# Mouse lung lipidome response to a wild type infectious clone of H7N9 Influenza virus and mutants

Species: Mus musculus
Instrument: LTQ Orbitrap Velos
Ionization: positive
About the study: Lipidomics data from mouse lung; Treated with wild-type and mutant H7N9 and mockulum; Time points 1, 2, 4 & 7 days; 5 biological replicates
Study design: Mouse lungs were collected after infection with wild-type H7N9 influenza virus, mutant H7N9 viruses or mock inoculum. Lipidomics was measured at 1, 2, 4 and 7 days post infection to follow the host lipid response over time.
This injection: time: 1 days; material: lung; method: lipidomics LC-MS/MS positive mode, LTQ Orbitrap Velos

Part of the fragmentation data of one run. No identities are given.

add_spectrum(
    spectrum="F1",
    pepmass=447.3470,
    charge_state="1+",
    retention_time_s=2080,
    peakList=[(85.112, 19), (99.081, 16), (141.129, 68), (148.973, 7), (167.035, 3), (287.837, 4), (289.089, 100), (307.159, 42), (387.434, 4), (389.283, 3), (391.277, 3), (429.274, 11), (430.196, 4), (431.099, 34)]
)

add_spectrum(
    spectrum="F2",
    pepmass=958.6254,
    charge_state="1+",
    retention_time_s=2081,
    peakList=[(367.129, 40), (556.577, 23), (566.676, 36), (631.566, 52), (646.466, 28), (649.382, 20), (680.729, 36), (692.639, 22), (732.288, 29), (742.687, 23), (752.757, 24), (772.341, 20), (773.573, 29), (788.257, 32), (800.645, 50), (842.653, 30), (855.657, 22), (856.730, 71), (857.745, 24), (860.659, 26), (884.794, 50), (941.198, 100)]
)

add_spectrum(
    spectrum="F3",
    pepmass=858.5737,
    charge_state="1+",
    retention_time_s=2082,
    peakList=[(207.986, 8), (394.443, 3), (503.826, 3), (517.532, 3), (587.515, 4), (619.351, 3), (651.655, 17), (671.666, 4), (672.939, 6), (673.588, 100), (720.687, 4), (760.758, 7), (770.496, 5), (771.543, 57), (796.637, 3), (798.837, 7), (799.542, 3), (800.915, 4), (802.462, 5), (826.686, 3), (840.561, 23)]
)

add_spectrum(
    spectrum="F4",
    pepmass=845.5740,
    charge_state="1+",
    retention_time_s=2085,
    peakList=[(120.966, 4), (163.111, 8), (179.106, 6), (184.072, 25), (217.157, 18), (219.173, 100), (222.014, 5), (260.165, 9), (339.289, 3), (346.174, 8), (457.229, 3), (476.321, 3), (506.234, 8), (507.235, 5), (633.269, 3)]
)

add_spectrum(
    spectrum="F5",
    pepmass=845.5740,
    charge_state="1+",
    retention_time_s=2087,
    peakList=[(217.206, 10), (219.128, 28), (346.203, 18), (506.311, 5), (507.290, 5), (564.365, 100), (576.273, 10), (632.342, 63), (660.701, 8), (688.477, 13), (744.089, 4), (782.492, 6), (827.592, 10), (845.579, 6)]
)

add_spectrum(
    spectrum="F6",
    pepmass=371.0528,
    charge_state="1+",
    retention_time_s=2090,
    peakList=[(128.926, 12), (147.016, 14), (194.975, 21), (203.028, 3), (241.087, 14), (259.154, 49), (268.256, 4), (294.990, 10), (310.988, 13), (325.347, 5), (329.003, 100), (352.990, 31), (355.069, 73)]
)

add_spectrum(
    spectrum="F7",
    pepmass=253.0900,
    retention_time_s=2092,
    peakList=[(139.101, 4), (151.062, 5), (169.021, 10), (177.089, 4), (179.117, 4), (193.061, 9), (194.957, 63), (197.196, 8), (207.138, 14), (210.058, 3), (211.002, 50), (217.259, 20), (225.109, 4), (235.133, 100), (236.197, 4)]
)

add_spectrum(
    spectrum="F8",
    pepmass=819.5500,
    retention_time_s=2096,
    peakList=[(97.111, 4), (120.965, 7), (131.078, 5), (184.072, 41), (188.913, 6), (195.003, 6), (222.012, 6), (225.031, 5), (337.270, 12), (339.289, 22), (340.293, 7), (349.184, 5), (398.764, 5), (433.230, 23), (449.416, 6), (459.247, 13), (468.181, 5), (481.230, 100), (542.372, 6), (548.919, 5), (634.077, 5)]
)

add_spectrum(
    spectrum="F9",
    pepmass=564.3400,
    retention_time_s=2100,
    peakList=[(219.173, 100), (260.163, 31), (346.175, 36)]
)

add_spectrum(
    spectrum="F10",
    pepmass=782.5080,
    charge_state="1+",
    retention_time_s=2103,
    peakList=[(184.073, 63), (219.173, 100), (260.163, 49), (303.169, 24), (346.175, 34)]
)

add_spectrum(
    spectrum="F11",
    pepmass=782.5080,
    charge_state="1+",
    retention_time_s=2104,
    peakList=[(184.017, 8), (219.117, 6), (260.145, 44), (303.150, 7), (346.152, 41), (564.302, 100), (565.121, 3), (641.519, 4), (723.602, 5), (764.583, 3)]
)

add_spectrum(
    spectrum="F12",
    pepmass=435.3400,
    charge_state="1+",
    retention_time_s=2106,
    peakList=[(98.984, 100), (109.100, 6), (123.116, 4), (149.023, 16), (150.026, 13), (151.027, 5), (155.009, 4), (208.951, 6), (210.949, 14), (212.943, 5)]
)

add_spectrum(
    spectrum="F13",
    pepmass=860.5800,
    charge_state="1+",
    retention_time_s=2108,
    peakList=[(208.043, 7), (261.014, 6), (341.677, 7), (653.684, 9), (657.610, 7), (674.979, 7), (675.636, 100), (677.410, 9), (702.634, 11), (719.543, 6), (762.657, 12), (771.881, 6), (772.699, 8), (773.605, 56), (775.449, 10), (797.522, 6), (800.723, 9), (802.845, 8), (828.659, 7), (842.670, 46), (843.659, 9), (860.592, 20)]
)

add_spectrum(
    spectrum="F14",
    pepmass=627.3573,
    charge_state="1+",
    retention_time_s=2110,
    peakList=[(194.965, 49), (295.217, 5), (339.186, 5), (341.273, 100), (355.206, 5), (372.229, 9), (433.233, 5), (441.436, 4), (442.465, 5), (455.174, 6), (523.086, 5), (529.395, 8), (546.649, 6), (551.403, 9), (563.455, 5), (564.369, 6), (569.288, 13), (571.401, 6), (585.096, 7), (591.125, 5), (609.319, 30), (610.405, 10)]
)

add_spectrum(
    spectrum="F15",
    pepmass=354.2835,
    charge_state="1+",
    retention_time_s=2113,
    peakList=[(103.041, 100), (175.012, 69), (309.227, 4), (336.122, 7), (337.154, 37)]
)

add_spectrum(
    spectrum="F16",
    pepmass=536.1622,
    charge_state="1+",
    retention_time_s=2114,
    peakList=[(147.065, 5), (149.044, 68), (167.055, 16), (221.083, 12), (223.063, 9), (225.042, 9), (239.094, 6), (281.050, 75), (299.060, 100), (326.964, 8), (341.017, 9), (344.975, 33), (359.027, 13), (415.035, 19)]
)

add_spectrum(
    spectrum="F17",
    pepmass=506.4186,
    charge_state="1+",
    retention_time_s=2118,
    peakList=[(141.003, 4), (155.072, 14), (283.126, 3), (303.189, 4), (409.317, 4), (417.839, 3), (419.293, 12), (433.326, 8), (443.296, 13), (445.926, 7), (448.326, 5), (461.319, 100), (464.404, 3), (471.267, 4), (488.300, 36), (489.364, 20), (490.238, 5)]
)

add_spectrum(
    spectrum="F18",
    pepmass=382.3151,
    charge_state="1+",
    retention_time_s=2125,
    peakList=[(103.030, 100), (175.118, 46), (322.080, 3), (323.151, 6), (326.261, 3), (327.032, 4), (337.282, 25), (346.287, 3), (347.370, 4), (364.297, 41), (365.284, 11), (373.370, 4)]
)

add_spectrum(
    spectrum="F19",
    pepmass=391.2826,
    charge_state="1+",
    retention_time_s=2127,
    peakList=[(113.062, 28), (148.987, 100), (167.003, 25), (261.114, 19), (279.115, 85), (279.797, 3), (373.379, 5)]
)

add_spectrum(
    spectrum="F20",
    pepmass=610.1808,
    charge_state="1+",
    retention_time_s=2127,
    peakList=[(149.044, 18), (221.083, 28), (239.094, 12), (266.998, 4), (281.050, 13), (285.008, 28), (299.060, 18), (344.974, 5), (355.068, 100), (400.983, 10), (415.034, 9), (418.994, 6)]
)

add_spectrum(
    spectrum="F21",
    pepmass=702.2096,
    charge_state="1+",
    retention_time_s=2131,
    peakList=[(184.081, 31), (237.146, 11), (355.099, 10), (364.367, 23), (390.364, 10), (418.177, 12), (428.911, 10), (445.252, 23), (503.439, 21), (505.451, 10), (529.423, 11), (600.612, 12), (604.599, 19), (640.557, 9), (642.448, 23), (643.927, 11), (645.004, 10), (657.837, 25), (667.280, 12), (683.211, 10), (684.578, 100), (685.571, 69)]
)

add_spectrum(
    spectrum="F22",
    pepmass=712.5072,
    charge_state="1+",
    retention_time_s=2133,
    peakList=[(210.971, 33), (264.231, 20), (284.336, 18), (361.306, 22), (375.261, 25), (376.216, 32), (393.363, 37), (394.299, 20), (455.339, 28), (456.373, 32), (494.524, 22), (523.540, 23), (547.240, 19), (576.680, 86), (603.555, 30), (614.552, 20), (625.478, 19), (631.573, 30), (649.604, 30), (654.505, 34), (667.485, 31), (694.576, 100)]
)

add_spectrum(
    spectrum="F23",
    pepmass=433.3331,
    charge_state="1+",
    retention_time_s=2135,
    peakList=[(99.083, 15), (127.052, 62), (141.066, 68), (148.942, 10), (275.048, 100), (288.009, 4), (289.070, 95), (289.719, 3), (293.103, 26), (307.137, 23)]
)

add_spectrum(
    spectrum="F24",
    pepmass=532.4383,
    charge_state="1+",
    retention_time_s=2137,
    peakList=[(123.095, 4), (137.075, 3), (283.185, 4), (289.227, 3), (297.200, 6), (402.278, 3), (409.306, 3), (416.241, 3), (431.331, 13), (433.327, 100), (434.332, 3), (451.091, 6), (456.383, 6), (458.210, 5), (469.363, 13), (472.454, 8), (487.267, 78), (489.491, 4), (496.309, 6), (514.553, 22), (515.432, 37), (532.444, 12)]
)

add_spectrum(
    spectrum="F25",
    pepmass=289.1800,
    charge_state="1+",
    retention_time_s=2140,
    peakList=[(88.043, 7), (97.112, 10), (114.056, 8), (129.038, 6), (155.074, 6), (171.180, 22), (175.096, 6), (203.080, 6), (205.106, 35), (213.244, 6), (215.094, 9), (225.002, 8), (229.137, 13), (231.090, 8), (232.175, 20), (236.257, 8), (243.267, 11), (244.127, 29), (247.196, 9), (262.005, 11), (271.182, 100), (272.231, 40)]
)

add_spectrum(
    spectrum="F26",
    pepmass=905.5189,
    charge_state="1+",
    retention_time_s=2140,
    peakList=[(265.007, 5), (283.018, 100), (623.501, 15), (645.482, 19)]
)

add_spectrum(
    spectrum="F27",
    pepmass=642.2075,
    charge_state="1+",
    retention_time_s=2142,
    peakList=[(149.044, 5), (221.084, 5), (223.063, 15), (225.042, 3), (237.078, 52), (266.996, 4), (281.050, 16), (285.008, 27), (299.060, 27), (341.017, 11), (355.068, 100), (359.027, 20), (371.099, 5), (429.089, 4)]
)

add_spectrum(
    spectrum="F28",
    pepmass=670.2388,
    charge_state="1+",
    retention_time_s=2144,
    peakList=[(207.038, 3), (223.004, 16), (281.097, 3), (355.047, 100), (369.153, 11), (370.267, 6), (371.094, 69), (407.065, 12), (408.082, 4), (429.115, 7), (445.104, 43), (463.220, 26), (464.161, 9), (571.475, 5), (577.156, 8), (593.089, 73), (607.155, 18)]
)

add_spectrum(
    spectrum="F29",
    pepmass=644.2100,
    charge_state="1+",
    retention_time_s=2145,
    peakList=[(222.983, 8), (224.978, 5), (355.012, 13), (356.074, 12), (357.016, 27), (371.039, 21), (372.071, 14), (373.038, 31), (445.122, 7), (446.119, 5), (447.105, 22), (579.189, 6), (595.067, 100), (609.144, 17), (627.505, 4)]
)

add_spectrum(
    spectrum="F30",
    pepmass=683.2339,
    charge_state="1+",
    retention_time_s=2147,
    peakList=[(264.287, 15), (283.240, 14), (423.401, 11), (489.181, 12), (498.480, 47), (585.527, 44), (606.895, 23), (609.536, 17), (611.718, 15), (619.563, 16), (620.626, 25), (623.372, 34), (624.554, 33), (625.474, 35), (627.155, 12), (629.079, 14), (637.637, 35), (638.431, 100), (646.863, 10), (664.600, 27), (665.538, 53), (666.580, 13)]
)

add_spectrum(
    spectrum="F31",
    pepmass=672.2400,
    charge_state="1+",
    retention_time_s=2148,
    peakList=[(223.002, 9), (223.994, 5), (225.045, 6), (355.042, 48), (356.068, 27), (357.084, 73), (371.062, 34), (372.099, 25), (373.067, 57), (431.223, 6), (445.099, 14), (446.167, 8), (447.128, 40), (573.572, 6), (578.090, 3), (579.151, 10), (593.387, 5), (594.436, 16), (595.167, 100), (609.232, 26), (654.586, 6), (655.396, 3)]
)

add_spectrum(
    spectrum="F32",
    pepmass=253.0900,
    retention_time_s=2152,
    peakList=[(111.108, 8), (123.003, 5), (137.090, 6), (141.068, 4), (151.137, 7), (155.148, 4), (168.973, 10), (175.054, 9), (183.180, 7), (193.039, 17), (193.993, 5), (195.001, 70), (195.965, 7), (197.175, 12), (211.010, 84), (211.992, 4), (217.106, 39), (225.135, 7), (235.112, 100), (235.895, 10)]
)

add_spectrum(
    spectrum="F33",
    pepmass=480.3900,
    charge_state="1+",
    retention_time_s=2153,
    peakList=[(93.923, 15), (100.112, 85), (141.883, 17), (152.032, 15), (163.186, 17), (174.148, 100), (184.073, 60), (201.912, 15), (241.975, 19), (260.259, 20), (263.237, 16), (282.027, 16), (331.017, 20), (416.173, 19)]
)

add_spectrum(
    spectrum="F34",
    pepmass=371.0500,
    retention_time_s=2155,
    peakList=[(128.954, 8), (147.010, 8), (194.988, 11), (241.136, 9), (259.159, 25), (295.027, 4), (311.054, 6), (329.003, 46), (353.165, 12), (355.092, 100)]
)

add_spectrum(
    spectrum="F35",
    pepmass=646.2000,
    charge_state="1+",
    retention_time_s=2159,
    peakList=[(223.104, 5), (224.092, 5), (225.117, 7), (355.053, 5), (356.123, 6), (357.059, 25), (358.069, 14), (359.031, 15), (371.163, 4), (372.085, 6), (373.047, 27), (374.093, 13), (375.096, 19), (447.151, 8), (448.094, 9), (449.136, 14), (581.235, 4), (597.036, 100), (597.717, 3), (611.177, 17), (627.594, 5), (628.609, 6)]
)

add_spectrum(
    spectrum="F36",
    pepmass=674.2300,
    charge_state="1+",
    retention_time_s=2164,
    peakList=[(222.995, 8), (224.962, 9), (355.022, 13), (356.047, 17), (357.034, 56), (358.070, 21), (359.023, 32), (372.091, 7), (373.017, 38), (374.063, 28), (375.012, 23), (446.193, 7), (447.083, 15), (448.078, 13), (449.157, 19), (581.172, 11), (596.286, 15), (597.128, 100), (611.191, 28), (655.549, 13), (656.616, 19), (657.577, 9)]
)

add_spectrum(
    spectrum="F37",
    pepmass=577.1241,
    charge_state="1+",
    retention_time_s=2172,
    peakList=[(121.117, 8), (139.089, 6), (221.061, 12), (239.246, 8), (247.252, 8), (265.267, 16), (281.250, 14), (319.211, 7), (320.227, 7), (321.384, 7), (355.108, 24), (415.200, 10), (447.374, 8), (489.099, 6), (503.482, 12), (514.763, 7), (517.583, 23), (531.595, 7), (541.535, 12), (558.544, 31), (559.559, 100), (560.434, 18)]
)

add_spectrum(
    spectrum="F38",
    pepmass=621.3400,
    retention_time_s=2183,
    peakList=[(161.016, 4), (224.999, 17), (229.047, 9), (239.028, 16), (271.192, 4), (281.087, 5), (295.118, 4), (335.142, 5), (337.150, 14), (351.183, 4), (415.175, 100), (416.167, 5), (433.167, 4), (509.172, 10), (565.273, 40), (603.496, 4)]
)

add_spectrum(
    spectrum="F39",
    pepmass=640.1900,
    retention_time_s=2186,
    peakList=[(281.040, 96), (297.020, 100), (299.015, 38), (341.264, 6), (355.134, 49), (371.044, 19), (372.990, 23), (454.183, 3), (455.345, 5), (504.895, 5), (535.289, 8), (563.355, 4), (576.729, 7), (577.548, 9), (582.334, 16), (583.284, 44), (584.355, 9), (593.999, 14), (595.054, 77), (604.477, 4), (621.456, 14), (622.404, 30)]
)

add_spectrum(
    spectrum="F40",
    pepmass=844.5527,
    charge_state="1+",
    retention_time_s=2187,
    peakList=[(516.423, 4), (549.535, 9), (600.583, 11), (625.507, 4), (626.632, 5), (627.660, 4), (649.602, 58), (659.685, 100), (664.548, 10), (701.132, 5), (703.664, 7), (704.596, 8), (705.897, 5), (745.017, 5), (746.598, 5), (770.541, 4), (776.553, 5), (784.670, 7), (785.553, 16), (809.698, 4), (823.139, 4), (826.562, 47)]
)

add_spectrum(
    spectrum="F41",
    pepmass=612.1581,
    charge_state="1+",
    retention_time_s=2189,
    peakList=[(149.044, 26), (221.083, 27), (222.083, 7), (223.080, 14), (239.093, 16), (241.093, 6), (281.049, 10), (282.050, 5), (283.047, 7), (285.009, 22), (286.009, 10), (287.005, 25), (299.061, 21), (300.061, 8), (301.057, 13), (355.069, 60), (356.069, 33), (357.066, 100), (402.981, 13), (415.037, 5), (417.033, 12), (420.989, 8)]
)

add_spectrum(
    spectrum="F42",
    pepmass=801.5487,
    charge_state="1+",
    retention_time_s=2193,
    peakList=[(203.032, 7), (219.063, 100), (219.748, 5), (560.072, 5), (728.326, 10), (783.753, 12), (784.534, 29)]
)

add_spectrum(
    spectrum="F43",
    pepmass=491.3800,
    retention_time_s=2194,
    peakList=[(445.481, 15), (446.330, 100), (473.390, 16), (474.324, 3)]
)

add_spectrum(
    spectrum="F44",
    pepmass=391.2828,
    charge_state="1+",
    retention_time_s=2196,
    peakList=[(113.052, 32), (148.979, 100), (166.954, 21), (261.035, 20), (279.124, 99), (373.250, 8)]
)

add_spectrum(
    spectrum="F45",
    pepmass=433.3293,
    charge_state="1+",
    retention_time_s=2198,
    peakList=[(85.084, 24), (99.094, 11), (127.032, 44), (141.034, 54), (148.922, 18), (275.031, 100), (289.032, 94), (289.699, 3), (293.090, 13), (307.109, 15)]
)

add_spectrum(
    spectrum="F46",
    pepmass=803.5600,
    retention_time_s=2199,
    peakList=[(203.076, 8), (204.125, 6), (219.101, 100), (220.079, 81), (221.089, 21), (530.294, 4), (561.205, 4), (617.514, 3), (618.396, 7), (674.286, 6), (698.303, 10), (729.480, 5), (730.519, 15), (754.475, 23), (784.444, 4), (785.708, 25), (786.538, 55)]
)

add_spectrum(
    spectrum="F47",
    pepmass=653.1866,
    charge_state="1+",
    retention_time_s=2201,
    peakList=[(183.982, 23), (283.184, 20), (325.191, 16), (353.245, 18), (369.240, 23), (391.058, 28), (401.308, 12), (447.232, 100), (468.491, 32), (507.597, 14), (526.423, 18), (549.380, 16), (589.687, 14), (590.682, 28), (593.480, 30), (595.500, 33), (597.326, 56), (607.666, 15), (608.601, 23), (634.834, 36), (635.510, 90), (637.140, 18)]
)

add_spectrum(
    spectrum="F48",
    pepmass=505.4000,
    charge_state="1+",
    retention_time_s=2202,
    peakList=[(221.139, 5), (222.086, 5), (281.107, 13), (282.148, 11), (283.129, 25), (363.418, 4), (373.323, 4), (417.127, 11), (429.359, 6), (445.431, 4), (446.151, 7), (447.350, 18), (459.109, 7), (459.752, 6), (460.371, 31), (462.289, 5), (467.541, 6), (469.421, 7), (487.384, 100), (488.238, 21), (489.094, 47), (497.023, 11)]
)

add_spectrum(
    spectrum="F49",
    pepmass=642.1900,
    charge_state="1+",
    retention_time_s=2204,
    peakList=[(281.065, 80), (282.092, 41), (283.063, 55), (297.080, 75), (298.061, 39), (299.025, 88), (300.198, 15), (301.087, 20), (355.035, 75), (356.142, 23), (357.199, 21), (371.155, 48), (372.142, 9), (373.111, 9), (375.130, 17), (445.069, 43), (593.267, 64), (596.970, 100), (597.729, 9), (606.947, 11), (623.578, 9), (624.400, 17)]
)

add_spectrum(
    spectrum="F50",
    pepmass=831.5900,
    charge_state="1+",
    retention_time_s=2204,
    peakList=[(127.041, 3), (184.072, 24), (195.035, 7), (219.173, 100), (220.176, 69), (221.179, 15), (246.794, 4), (248.982, 5), (283.015, 7), (388.747, 4), (396.061, 4), (400.912, 4), (662.160, 4), (663.075, 4), (665.193, 4), (724.008, 4), (765.000, 4), (805.652, 4)]
)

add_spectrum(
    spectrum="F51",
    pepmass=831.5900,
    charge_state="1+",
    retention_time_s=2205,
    peakList=[(184.056, 5), (203.025, 13), (204.039, 5), (219.084, 100), (220.086, 60), (221.061, 13), (355.101, 5), (601.502, 3), (637.533, 5), (646.492, 7), (730.551, 3), (771.650, 6), (785.310, 6), (799.699, 3), (812.622, 4), (813.573, 14)]
)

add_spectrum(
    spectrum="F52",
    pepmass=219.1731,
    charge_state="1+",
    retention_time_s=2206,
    peakList=[(89.102, 7), (127.105, 4), (137.135, 7), (143.106, 4), (145.163, 28), (149.117, 36), (156.965, 6), (175.147, 3), (177.784, 45), (184.186, 5), (187.008, 4), (191.204, 8), (200.095, 5), (201.217, 71), (202.167, 31), (203.174, 100), (204.117, 6)]
)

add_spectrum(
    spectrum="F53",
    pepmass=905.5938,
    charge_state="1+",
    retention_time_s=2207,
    peakList=[(95.086, 4), (198.973, 3), (265.010, 3), (283.018, 100), (286.989, 40), (287.992, 11), (288.994, 7), (313.272, 13), (314.274, 7), (600.504, 22), (623.501, 17), (645.481, 23), (765.457, 14)]
)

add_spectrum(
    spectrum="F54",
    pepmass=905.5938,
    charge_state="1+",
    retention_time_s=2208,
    peakList=[(282.991, 9), (286.974, 5), (599.536, 25), (600.564, 100), (645.514, 42), (765.546, 6), (887.521, 5)]
)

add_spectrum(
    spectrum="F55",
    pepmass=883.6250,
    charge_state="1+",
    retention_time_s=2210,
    peakList=[(100.112, 17), (219.173, 5), (265.007, 5), (283.018, 100), (284.021, 33), (285.022, 23), (313.273, 10), (314.275, 6), (343.307, 3), (367.260, 6), (446.159, 4), (447.154, 4), (601.505, 10), (623.490, 14), (755.607, 3)]
)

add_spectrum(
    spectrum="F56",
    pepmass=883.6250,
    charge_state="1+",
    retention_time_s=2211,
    peakList=[(282.914, 19), (283.935, 6), (284.984, 3), (446.232, 4), (577.641, 3), (599.558, 3), (601.548, 6), (621.573, 14), (622.498, 24), (623.474, 100), (641.602, 4), (665.420, 10), (698.535, 4), (796.630, 4), (823.516, 5), (865.635, 7), (883.631, 5)]
)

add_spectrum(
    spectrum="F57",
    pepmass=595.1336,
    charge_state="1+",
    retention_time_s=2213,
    peakList=[(184.088, 23), (195.058, 9), (281.117, 11), (299.081, 6), (355.135, 10), (356.146, 18), (421.365, 9), (488.132, 6), (491.154, 6), (531.552, 10), (532.455, 8), (535.459, 13), (537.166, 8), (537.844, 8), (539.534, 6), (549.473, 22), (550.556, 17), (559.374, 8), (576.540, 100), (577.450, 79), (578.238, 8), (578.876, 7)]
)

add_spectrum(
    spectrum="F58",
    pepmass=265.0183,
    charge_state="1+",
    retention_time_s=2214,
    peakList=[(123.049, 12), (131.137, 3), (137.172, 4), (149.109, 6), (153.062, 6), (163.082, 8), (167.036, 3), (177.193, 11), (182.980, 4), (191.181, 4), (193.155, 3), (195.212, 6), (205.151, 10), (207.059, 7), (207.766, 3), (219.060, 15), (219.994, 4), (223.128, 7), (229.224, 14), (246.209, 7), (247.242, 100), (248.035, 8)]
)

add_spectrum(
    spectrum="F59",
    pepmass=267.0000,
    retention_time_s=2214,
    peakList=[(111.126, 4), (123.107, 9), (153.034, 4), (155.043, 5), (169.134, 11), (179.129, 5), (192.204, 3), (193.042, 8), (203.167, 6), (207.149, 11), (209.173, 6), (211.138, 28), (221.178, 12), (224.180, 4), (225.111, 8), (231.243, 21), (235.122, 3), (238.269, 4), (239.138, 8), (248.295, 5), (249.137, 100), (250.170, 3)]
)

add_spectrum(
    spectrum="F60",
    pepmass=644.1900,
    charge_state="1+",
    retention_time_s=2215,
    peakList=[(281.128, 22), (282.074, 18), (282.997, 71), (285.144, 22), (297.174, 28), (299.128, 49), (300.165, 29), (301.141, 32), (355.206, 21), (357.164, 35), (373.199, 23), (563.400, 20), (581.216, 47), (585.652, 22), (586.363, 29), (595.287, 60), (598.508, 40), (599.228, 100), (609.291, 24), (625.534, 24), (626.428, 90), (627.681, 52)]
)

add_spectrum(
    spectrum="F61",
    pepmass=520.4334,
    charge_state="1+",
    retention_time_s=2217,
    peakList=[(123.103, 9), (281.126, 9), (325.361, 12), (381.243, 15), (385.328, 7), (390.321, 16), (419.264, 11), (421.235, 7), (429.243, 9), (430.124, 20), (439.219, 7), (443.262, 8), (446.814, 7), (447.462, 8), (457.324, 22), (460.418, 7), (462.339, 16), (474.570, 13), (475.450, 90), (502.249, 100), (503.387, 86), (504.132, 28)]
)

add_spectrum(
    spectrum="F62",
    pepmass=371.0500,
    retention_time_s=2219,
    peakList=[(128.990, 8), (147.032, 7), (195.009, 27), (241.122, 8), (259.120, 29), (269.052, 3), (294.968, 12), (311.027, 10), (325.341, 3), (326.276, 3), (328.969, 100), (329.760, 5), (353.104, 20), (354.176, 3), (355.089, 50)]
)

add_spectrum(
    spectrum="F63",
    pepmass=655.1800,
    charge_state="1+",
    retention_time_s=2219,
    peakList=[(194.966, 38), (295.293, 16), (311.255, 16), (372.211, 17), (399.263, 17), (449.248, 18), (470.432, 26), (491.791, 22), (500.515, 16), (519.191, 19), (545.528, 16), (556.574, 15), (580.888, 15), (591.332, 25), (592.429, 17), (595.475, 44), (599.440, 32), (610.509, 25), (619.465, 22), (636.547, 29), (637.535, 93), (638.413, 100)]
)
